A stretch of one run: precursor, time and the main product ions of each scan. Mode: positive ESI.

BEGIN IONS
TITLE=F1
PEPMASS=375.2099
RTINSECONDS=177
267.1302 100
343.1826 99
163.0724 60
207.0986 42
177.0872 34
285.1400 33
311.1562 32
361.1957 28
165.0882 27
195.0984 26
END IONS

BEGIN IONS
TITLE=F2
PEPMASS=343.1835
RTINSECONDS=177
267.1306 100
163.0708 63
207.1007 52
195.0971 46
177.0877 35
165.0844 30
283.1473 19
239.1214 14
206.0786 11
193.1199 10
END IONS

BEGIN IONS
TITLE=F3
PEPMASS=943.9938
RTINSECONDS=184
943.9929 100
420.8828 14
728.4474 14
541.2882 13
753.1814 12
851.8163 11
693.3180 10
793.1028 9
209.1112 8
874.6609 8
END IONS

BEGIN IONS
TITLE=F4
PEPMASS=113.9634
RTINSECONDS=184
113.9629 100
90.9472 19
100.9418 7
END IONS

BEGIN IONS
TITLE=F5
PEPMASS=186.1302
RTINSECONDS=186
186.1282 100
163.1179 43
142.9682 23
165.1163 23
163.9621 17
158.0974 14
168.1040 9
145.9617 3
END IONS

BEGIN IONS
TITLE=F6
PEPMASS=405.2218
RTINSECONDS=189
163.0716 100
267.1290 89
343.1878 86
207.0985 72
285.1488 38
361.1859 35
195.1028 31
269.1432 27
179.1124 26
311.1595 26
END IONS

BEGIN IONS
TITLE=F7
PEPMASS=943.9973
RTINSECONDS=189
943.9841 100
816.4020 16
800.0600 12
702.7238 11
295.0425 11
849.0339 11
502.7761 10
650.5983 10
870.0446 10
666.4995 10
END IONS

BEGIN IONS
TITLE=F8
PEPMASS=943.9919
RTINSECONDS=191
943.9907 100
628.8890 19
660.8355 17
646.7992 15
771.7139 15
771.8940 14
834.2619 14
692.3511 13
865.9711 12
618.3154 11
END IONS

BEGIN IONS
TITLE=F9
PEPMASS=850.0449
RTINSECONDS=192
807.9980 100
850.0468 62
675.9881 27
809.0103 24
243.9411 21
703.3433 18
563.9605 18
319.9341 17
537.8378 15
704.7539 15
END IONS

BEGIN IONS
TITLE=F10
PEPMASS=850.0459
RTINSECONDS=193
807.9984 100
850.0472 45
808.9999 28
215.9748 16
696.0188 15
431.9580 15
696.4317 13
486.1117 12
693.9941 12
595.0872 11
END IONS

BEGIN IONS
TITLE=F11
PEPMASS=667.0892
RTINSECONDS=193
622.0350 100
623.0248 23
455.9874 13
413.9348 11
287.9502 10
655.3030 10
539.9977 9
625.0474 9
250.9126 8
604.2991 8
END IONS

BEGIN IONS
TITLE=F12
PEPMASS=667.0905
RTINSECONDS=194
622.0331 100
623.0269 32
451.0958 15
520.0074 11
230.0382 9
393.9877 9
544.7729 9
624.0569 8
623.1154 8
403.0144 8
END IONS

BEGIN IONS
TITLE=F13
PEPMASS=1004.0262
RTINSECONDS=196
943.9947 100
945.0019 32
887.8703 16
922.5229 15
713.9695 14
620.4661 13
750.9434 12
818.7079 11
420.8377 9
921.9894 9
END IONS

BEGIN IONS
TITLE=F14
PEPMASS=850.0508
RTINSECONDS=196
808.0033 100
850.0457 34
523.9544 12
809.0009 12
299.9555 12
677.9486 11
258.9649 11
808.1120 10
226.1048 10
581.0278 10
END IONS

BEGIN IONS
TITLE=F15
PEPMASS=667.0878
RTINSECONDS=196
622.0296 100
232.9253 10
528.4330 10
623.0280 9
351.9508 8
608.9809 8
417.9863 8
305.2426 8
460.9621 7
611.9201 7
END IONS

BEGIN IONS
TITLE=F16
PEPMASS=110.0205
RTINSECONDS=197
110.0186 100
87.0031 73
99.0115 50
77.9983 18
90.0078 17
82.9932 17
96.0361 5
END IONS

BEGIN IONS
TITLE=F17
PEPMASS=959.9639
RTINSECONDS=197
959.9731 100
955.1901 76
475.1199 33
858.7214 32
682.9321 29
573.9615 27
821.6031 27
862.7027 26
690.9343 20
878.7126 19
END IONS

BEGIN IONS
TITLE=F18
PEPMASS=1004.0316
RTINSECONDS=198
943.9971 100
945.0031 25
945.9689 15
690.7556 14
263.9478 14
183.1151 13
616.1979 11
635.3503 11
901.8407 9
334.8663 9
END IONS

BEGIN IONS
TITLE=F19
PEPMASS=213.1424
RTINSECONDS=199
213.1433 100
172.9519 17
111.0372 17
206.9275 15
205.1568 14
125.0599 13
196.1325 12
93.0520 12
125.9859 9
END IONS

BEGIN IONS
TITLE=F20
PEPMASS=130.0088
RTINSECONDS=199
102.0261 100
113.0602 96
END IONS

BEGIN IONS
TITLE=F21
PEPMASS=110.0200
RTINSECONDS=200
110.0190 100
77.9972 55
87.0066 52
92.0040 47
99.0133 47
90.9375 44
END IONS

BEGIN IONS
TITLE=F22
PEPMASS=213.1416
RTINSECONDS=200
213.1420 100
131.9312 16
193.1219 10
127.0319 8
100.0189 8
195.1210 8
129.9348 8
143.9942 7
179.0997 6
END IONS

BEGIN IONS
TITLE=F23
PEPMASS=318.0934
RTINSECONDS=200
216.0454 100
246.0652 75
258.0578 72
262.0775 41
244.0644 37
247.0560 28
167.0194 28
233.0440 21
226.0535 20
162.8288 19
END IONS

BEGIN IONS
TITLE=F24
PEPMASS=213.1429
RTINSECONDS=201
213.1410 100
195.1284 25
131.9270 19
179.0997 14
145.0457 9
170.9191 7
129.9297 7
125.9866 6
149.9420 6
197.1034 6
END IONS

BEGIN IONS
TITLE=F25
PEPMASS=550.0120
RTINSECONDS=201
526.9984 100
115.9615 88
527.5018 67
538.4933 66
133.9690 49
526.0010 23
307.9038 19
385.2742 18
418.9925 17
214.9144 17
END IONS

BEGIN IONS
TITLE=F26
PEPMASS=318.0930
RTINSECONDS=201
216.0476 100
187.0213 83
258.0610 51
246.0574 50
167.0180 44
294.0241 38
241.0483 34
208.0983 34
207.1120 30
162.0934 29
END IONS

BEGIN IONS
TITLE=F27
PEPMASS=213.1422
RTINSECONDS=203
213.1410 100
195.1282 18
179.0980 14
149.9437 13
93.0754 11
129.9358 11
131.0296 11
111.1143 11
197.1086 10
196.1315 10
END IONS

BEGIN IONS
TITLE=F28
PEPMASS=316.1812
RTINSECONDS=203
163.0723 100
239.1225 60
177.0928 15
240.1285 12
209.1194 11
294.0274 7
283.1453 7
115.9564 5
141.0908 4
257.0442 4
END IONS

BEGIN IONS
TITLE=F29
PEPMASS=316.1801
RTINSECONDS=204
239.1256 100
163.0748 79
209.1120 23
314.0751 19
283.1566 14
163.1035 13
177.1015 13
164.0759 12
179.0984 12
240.1269 11
END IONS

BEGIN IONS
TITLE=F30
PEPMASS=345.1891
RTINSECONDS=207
207.0984 100
177.0870 84
163.0717 61
283.1504 33
269.1356 21
239.1255 19
270.1324 11
269.0626 9
305.2460 8
240.1336 7
END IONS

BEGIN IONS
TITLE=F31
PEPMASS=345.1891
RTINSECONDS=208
207.1000 100
177.0877 84
163.0747 78
239.1230 42
269.1488 21
283.1435 18
253.1696 18
269.1303 18
165.0870 16
238.9721 16
END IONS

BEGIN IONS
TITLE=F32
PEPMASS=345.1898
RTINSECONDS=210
207.0970 100
163.0691 36
239.1249 36
228.0024 35
343.2601 30
299.2434 29
228.0329 29
285.0142 23
164.0801 23
291.0809 23
END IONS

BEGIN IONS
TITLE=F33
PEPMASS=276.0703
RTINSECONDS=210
276.0740 100
143.0167 36
257.0672 31
257.2450 30
103.0561 28
251.0874 26
235.9593 25
163.1454 24
235.0684 23
242.2005 22
END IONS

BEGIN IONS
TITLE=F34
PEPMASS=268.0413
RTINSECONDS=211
268.0424 100
139.1462 11
249.2641 9
247.0668 9
207.8293 8
227.9581 8
97.9690 7
178.0869 7
233.1463 7
228.1223 7
END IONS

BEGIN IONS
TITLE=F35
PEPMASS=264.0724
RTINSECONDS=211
246.0595 100
167.0173 57
226.0538 39
247.0641 22
244.0640 20
262.0736 15
162.0924 12
184.0448 12
248.0526 12
120.0803 7
END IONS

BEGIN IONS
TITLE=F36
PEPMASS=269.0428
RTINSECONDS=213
129.0869 100
227.0343 92
267.1363 88
262.9688 85
184.8600 66
229.2104 56
171.0601 49
224.1480 49
244.9129 49
235.1676 46
END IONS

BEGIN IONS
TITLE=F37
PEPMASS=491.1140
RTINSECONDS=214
246.0595 100
244.0549 23
111.9657 17
103.0520 16
318.9698 15
344.9918 15
265.9600 14
312.8760 14
195.0997 14
426.0912 13
END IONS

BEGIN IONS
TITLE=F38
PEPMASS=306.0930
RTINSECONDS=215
246.0581 100
167.0146 34
226.0510 30
264.0359 20
165.9220 17
273.9728 16
215.8650 16
265.0055 15
244.0630 14
245.0641 13
END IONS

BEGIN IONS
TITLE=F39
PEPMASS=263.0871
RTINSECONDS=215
246.0608 100
247.0631 45
167.0150 35
226.0493 34
101.0582 23
93.9664 23
188.9402 19
131.0618 17
184.0447 16
248.0581 16
END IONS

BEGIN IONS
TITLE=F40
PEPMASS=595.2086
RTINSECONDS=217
287.0911 100
449.1461 35
129.0531 16
147.0647 15
433.1508 14
288.0955 13
289.0995 13
130.0641 12
415.1353 11
148.0692 11
END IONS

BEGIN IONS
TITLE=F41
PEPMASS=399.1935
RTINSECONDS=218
337.1565 100
293.9939 40
109.1055 39
377.0009 36
378.0099 36
337.0952 33
256.8597 28
338.1172 28
283.0736 27
351.0417 25
END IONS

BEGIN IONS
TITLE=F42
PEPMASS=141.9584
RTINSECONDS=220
113.9590 100
82.0234 66
97.9706 54
98.9735 45
131.9511 35
END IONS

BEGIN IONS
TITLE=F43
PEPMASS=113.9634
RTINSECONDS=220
93.5070 100
END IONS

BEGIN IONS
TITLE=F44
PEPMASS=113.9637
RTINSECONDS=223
113.9626 100
114.0909 35
114.0565 17
114.0047 5
END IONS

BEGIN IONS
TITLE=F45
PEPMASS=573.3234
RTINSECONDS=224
283.1533 100
315.1755 47
207.0998 40
316.1797 34
177.0921 29
163.0730 20
541.2812 16
542.3005 14
178.0826 14
165.0911 13
END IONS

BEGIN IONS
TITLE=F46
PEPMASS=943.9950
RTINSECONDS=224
943.9916 100
326.1639 17
787.5070 13
331.9599 12
638.7126 12
772.1968 11
903.3855 10
938.4543 10
864.5029 10
540.8465 10
END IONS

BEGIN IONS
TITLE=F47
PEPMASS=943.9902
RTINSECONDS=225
943.9993 100
639.6433 33
498.7170 21
676.0610 19
317.3886 19
862.8628 18
899.8522 16
596.9875 15
831.9412 14
444.8929 12
END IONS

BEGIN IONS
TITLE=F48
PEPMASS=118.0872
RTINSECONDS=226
118.0850 100
112.9795 14
END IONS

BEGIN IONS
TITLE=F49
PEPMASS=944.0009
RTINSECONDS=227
83.0221 100
710.4230 75
832.8142 67
572.0792 64
575.6560 54
729.7784 50
918.6826 49
80.9493 48
889.7926 48
713.0915 47
END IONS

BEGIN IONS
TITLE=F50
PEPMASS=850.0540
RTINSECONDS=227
808.0173 100
850.0505 38
695.9979 21
543.9628 19
297.9200 17
809.0151 17
329.9963 15
545.9456 14
248.9067 13
500.9816 12
END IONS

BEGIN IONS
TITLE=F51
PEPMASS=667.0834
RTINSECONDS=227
622.0231 100
623.0358 13
470.5193 11
487.9326 10
291.0785 10
540.0072 10
546.5809 10
621.9703 9
421.2307 9
623.5177 9
END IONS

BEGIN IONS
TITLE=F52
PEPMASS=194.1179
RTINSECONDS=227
170.9430 100
154.9599 92
152.9439 77
END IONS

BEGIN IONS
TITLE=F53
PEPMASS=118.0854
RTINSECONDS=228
118.0866 100
100.1106 6
END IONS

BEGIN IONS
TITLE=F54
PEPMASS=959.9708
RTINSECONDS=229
959.9596 100
665.0838 27
293.9406 22
365.0317 21
554.0714 20
715.7828 20
881.8432 20
392.9791 18
396.9410 18
897.8783 16
END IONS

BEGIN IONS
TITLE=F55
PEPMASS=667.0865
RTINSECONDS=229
622.0267 100
623.0353 34
475.9793 15
290.9254 12
511.8943 12
152.9344 10
626.0500 10
321.1425 10
336.9544 9
565.7590 9
END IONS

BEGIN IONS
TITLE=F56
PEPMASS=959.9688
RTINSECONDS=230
959.9703 100
742.4013 42
908.2553 25
829.9407 24
943.1948 22
591.0541 20
721.4625 19
922.0155 18
753.9437 18
804.8613 18
END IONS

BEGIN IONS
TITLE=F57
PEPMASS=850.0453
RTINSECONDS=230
808.0018 100
850.0470 54
365.3538 17
563.9658 16
659.0368 16
778.6932 15
320.9218 13
264.7583 12
656.9819 12
810.0012 12
END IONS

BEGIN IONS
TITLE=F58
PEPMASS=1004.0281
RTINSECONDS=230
944.0106 100
944.9841 58
101.0685 19
943.9487 16
941.6723 14
713.8196 13
966.3030 12
727.5433 12
198.0929 12
390.1253 12
END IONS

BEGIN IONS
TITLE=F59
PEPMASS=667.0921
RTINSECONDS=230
622.0328 100
623.0356 33
477.9926 17
225.9334 9
438.6960 9
354.0283 8
424.6610 8
475.9852 7
288.9879 7
624.0185 7
END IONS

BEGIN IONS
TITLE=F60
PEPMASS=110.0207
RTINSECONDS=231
87.0046 100
110.0206 83
99.0108 64
82.9969 28
96.0111 21
92.0073 11
END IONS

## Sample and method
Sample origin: Homo sapiens
MS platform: maXis
Sample: clinical group: severe dental caries; extract: methanol-water (4:1); method: C18 reverse phase, ESI positive, maXis; material: saliva; dentition stage: Mixed
Data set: Children Saliva
MassIVE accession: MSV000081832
